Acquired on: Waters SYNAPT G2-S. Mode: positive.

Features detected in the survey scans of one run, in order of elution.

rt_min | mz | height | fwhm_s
6.64 | 1101.497 | 1.5e3 | 10
6.64 | 1039.351 | 1.2e3 | 14
6.64 | 1169.507 | 1.0e3 | 9
6.64 | 1100.297 | 9.8e2 | 7
6.66 | 1169.633 | 1.7e3 | 9
6.66 | 1100.360 | 9.1e2 | 8
6.66 | 116.976 | 9.1e2 | 21
6.66 | 1181.518 | 8.0e2 | 11
6.67 | 1181.584 | 2.9e3 | 5
6.67 | 982.323 | 1.5e3 | 9
6.67 | 1166.274 | 1.5e3 | 14
6.67 | 1050.574 | 1.2e3 | 10
6.67 | 1036.955 | 1.0e3 | 8
6.69 | 1036.855 | 1.5e3 | 8
6.69 | 1166.319 | 1.1e3 | 11
6.69 | 1112.311 | 9.6e2 | 19
6.69 | 984.795 | 8.3e2 | 11
6.71 | 1170.446 | 7.5e3 | 7
6.71 | 1169.207 | 1.4e3 | 13
6.71 | 1039.292 | 1.4e3 | 10
6.71 | 1169.144 | 9.2e2 | 9
6.72 | 1040.682 | 7.0e3 | 6
6.72 | 1040.566 | 6.9e3 | 8
6.72 | 1037.015 | 1.1e3 | 10
6.72 | 1097.491 | 8.6e2 | 9
6.72 | 1097.600 | 8.1e2 | 7
6.75 | 250.178 | 1.9e3 | 5
6.75 | 1170.383 | 1.8e3 | 5
6.75 | 1112.200 | 1.3e3 | 13
6.75 | 1166.395 | 1.2e3 | 7
6.75 | 1169.571 | 9.9e2 | 14
6.75 | 1101.899 | 7.3e2 | 8
6.75 | 936.561 | 7.1e2 | 10
6.75 | 1050.350 | 6.7e2 | 6
6.77 | 1101.658 | 1.9e3 | 5
6.77 | 1040.298 | 1.1e3 | 12
6.77 | 1101.129 | 1.1e3 | 11
6.77 | 1170.623 | 5.8e2 | 12
6.79 | 1169.399 | 1.5e3 | 8
6.79 | 353.230 | 8.0e2 | 5
6.79 | 1036.567 | 7.4e2 | 8
6.80 | 1040.121 | 1.8e3 | 11
6.80 | 279.093 | 9.3e2 | 49
6.82 | 1039.583 | 1.1e3 | 9
6.82 | 1170.831 | 1.1e3 | 5
6.82 | 237.149 | 1.0e3 | 9
6.82 | 1182.063 | 1.0e3 | 10
6.84 | 1181.921 | 8.8e2 | 11
6.84 | 103.009 | 4.9e2 | 6
6.87 | 368.150 | 6.2e3 | 4
6.87 | 384.116 | 3.2e3 | 6
6.87 | 974.497 | 2.8e3 | 10
6.87 | 390.132 | 1.1e3 | 4
6.91 | 218.155 | 6.0e2 | 5
6.92 | 1040.235 | 5.4e2 | 8
6.94 | 1101.300 | 8.5e2 | 10
6.94 | 1169.139 | 5.6e2 | 6
6.96 | 1181.576 | 1.0e3 | 9
6.96 | 1040.512 | 6.5e2 | 4
6.98 | 219.138 | 1.6e3 | 6
6.98 | 1040.457 | 7.3e2 | 8
6.98 | 144.993 | 7.0e2 | 23
6.98 | 1100.603 | 5.6e2 | 13
6.98 | 1170.008 | 4.4e2 | 10
6.99 | 221.152 | 3.6e3 | 7
6.99 | 145.031 | 4.5e2 | 18
6.99 | 103.009 | 3.7e2 | 16
7.02 | 308.207 | 9.2e2 | 20
7.02 | 1039.561 | 7.1e2 | 17
7.02 | 1040.178 | 5.3e2 | 13
7.02 | 309.208 | 3.7e2 | 8
7.04 | 982.321 | 4.9e2 | 12
7.06 | 1169.261 | 5.7e2 | 6
7.07 | 1101.780 | 5.0e2 | 6
7.07 | 1170.215 | 4.4e2 | 11
7.07 | 102.013 | 4.4e2 | 19
7.09 | 1069.556 | 4.1e3 | 3
7.11 | 1114.405 | 4.7e2 | 9
7.14 | 113.964 | 5.1e2 | 12
7.18 | 125.987 | 4.8e2 | 53
7.18 | 235.168 | 4.1e2 | 5
7.19 | 439.209 | 3.9e2 | 8
7.19 | 214.917 | 3.4e2 | 6
7.23 | 423.236 | 4.3e2 | 6
7.23 | 104.009 | 3.6e2 | 19
7.24 | 194.118 | 4.1e2 | 33
7.26 | 214.253 | 7.5e2 | 5
7.26 | 131.004 | 4.1e2 | 29
7.29 | 616.462 | 5.7e2 | 6
7.32 | 247.169 | 5.3e2 | 5
7.32 | 174.128 | 5.1e2 | 4
7.32 | 1101.421 | 3.4e2 | 10
7.34 | 357.207 | 1.7e3 | 4
7.41 | 415.211 | 5.8e3 | 4
7.41 | 119.086 | 2.3e3 | 3
7.41 | 279.232 | 8.2e2 | 4
7.50 | 348.326 | 7.2e2 | 7
7.50 | 139.988 | 5.3e2 | 30
7.51 | 674.505 | 6.1e2 | 5
7.51 | 220.919 | 3.6e2 | 48
7.53 | 337.236 | 9.8e2 | 9
7.53 | 353.209 | 4.5e2 | 5
7.53 | 170.097 | 3.7e2 | 5
7.53 | 248.914 | 3.6e2 | 21
7.56 | 329.317 | 2.4e3 | 4
7.56 | 321.240 | 4.3e2 | 8
7.58 | 350.254 | 1.8e3 | 26
7.59 | 307.188 | 2.1e3 | 8
7.59 | 435.199 | 1.7e3 | 3
7.59 | 323.162 | 3.9e2 | 8
7.59 | 364.321 | 3.6e2 | 7
7.61 | 346.311 | 1.5e3 | 6
7.61 | 229.087 | 9.7e2 | 3
7.64 | 175.133 | 6.5e3 | 3
7.64 | 103.076 | 6.1e3 | 4
7.64 | 518.324 | 2.7e3 | 3
7.64 | 341.120 | 3.5e2 | 7
7.70 | 277.216 | 3.4e2 | 5
7.71 | 228.269 | 6.6e2 | 7
7.73 | 732.549 | 5.9e2 | 7
7.75 | 293.212 | 3.6e2 | 7
7.76 | 494.324 | 4.4e3 | 3
7.76 | 823.315 | 3.7e3 | 3
7.76 | 374.327 | 2.3e3 | 6
7.76 | 839.288 | 2.3e3 | 3
7.76 | 279.231 | 4.2e2 | 22
7.78 | 818.358 | 2.5e3 | 5
7.80 | 640.344 | 9.7e2 | 6
7.80 | 242.285 | 6.6e2 | 5
7.83 | 272.296 | 8.7e2 | 5
7.83 | 321.203 | 3.8e2 | 14
7.83 | 329.210 | 3.7e2 | 5
7.84 | 184.073 | 4.4e2 | 5
7.86 | 561.277 | 4.1e2 | 4
7.86 | 619.286 | 4.0e2 | 5
7.88 | 526.291 | 9.2e2 | 8
7.90 | 568.340 | 2.6e3 | 3
7.90 | 245.226 | 4.0e2 | 5
7.91 | 348.326 | 4.1e2 | 7
7.93 | 337.274 | 2.1e3 | 4
7.93 | 796.410 | 5.7e2 | 18
7.93 | 306.279 | 4.7e2 | 9
7.93 | 397.162 | 4.6e2 | 20
7.95 | 543.324 | 4.4e3 | 6
7.95 | 289.153 | 3.5e3 | 4
7.95 | 502.330 | 2.7e3 | 5
7.95 | 104.107 | 1.3e3 | 4
7.95 | 325.322 | 9.2e2 | 6
7.95 | 211.109 | 7.7e2 | 5
7.95 | 790.590 | 6.9e2 | 6
7.95 | 550.345 | 3.8e2 | 12
7.96 | 297.144 | 3.8e2 | 8
7.98 | 365.136 | 3.9e3 | 6
7.98 | 241.216 | 4.5e2 | 5
7.98 | 263.199 | 3.9e2 | 11
8.00 | 388.341 | 5.3e2 | 3
8.00 | 139.988 | 5.1e2 | 24
8.00 | 318.242 | 4.8e2 | 4
8.02 | 314.284 | 1.9e3 | 4
8.02 | 298.348 | 1.7e3 | 3
8.02 | 413.268 | 8.4e2 | 4
8.05 | 374.342 | 8.6e2 | 9
8.07 | 296.295 | 2.4e3 | 5
8.07 | 322.272 | 8.4e2 | 12
8.07 | 796.419 | 5.7e2 | 7
8.07 | 351.190 | 3.8e2 | 13
8.10 | 212.237 | 1.8e3 | 5
8.10 | 277.216 | 1.2e3 | 5
8.10 | 357.171 | 1.0e3 | 11
8.10 | 105.034 | 9.8e2 | 6
8.10 | 413.135 | 7.9e2 | 13
8.10 | 119.086 | 6.9e2 | 5
8.10 | 325.212 | 6.5e2 | 5
8.10 | 317.208 | 6.2e2 | 5
8.10 | 549.415 | 6.0e2 | 9
8.10 | 445.264 | 5.0e2 | 7
8.11 | 381.110 | 2.7e3 | 6
8.11 | 163.076 | 1.3e3 | 7
8.11 | 555.293 | 9.9e2 | 6
8.11 | 579.293 | 8.2e2 | 11
8.11 | 631.392 | 7.9e2 | 5
8.11 | 498.398 | 4.1e2 | 3
8.11 | 653.908 | 3.6e2 | 5
8.13 | 335.219 | 1.8e3 | 8
8.13 | 577.206 | 1.2e3 | 4
8.13 | 609.378 | 1.1e3 | 5
8.13 | 561.226 | 9.0e2 | 5
8.13 | 351.195 | 8.1e2 | 7
8.13 | 566.385 | 4.0e2 | 6
8.15 | 269.209 | 1.1e3 | 5
8.15 | 313.274 | 9.9e2 | 9
8.15 | 313.236 | 8.2e2 | 7
8.15 | 496.357 | 7.4e2 | 4
8.15 | 415.369 | 5.6e2 | 3
8.15 | 565.351 | 5.3e2 | 5
8.15 | 282.279 | 5.0e2 | 11
8.16 | 299.162 | 4.9e3 | 3
8.16 | 429.282 | 2.8e3 | 5
8.16 | 820.562 | 1.3e3 | 6
8.16 | 484.385 | 1.2e3 | 3
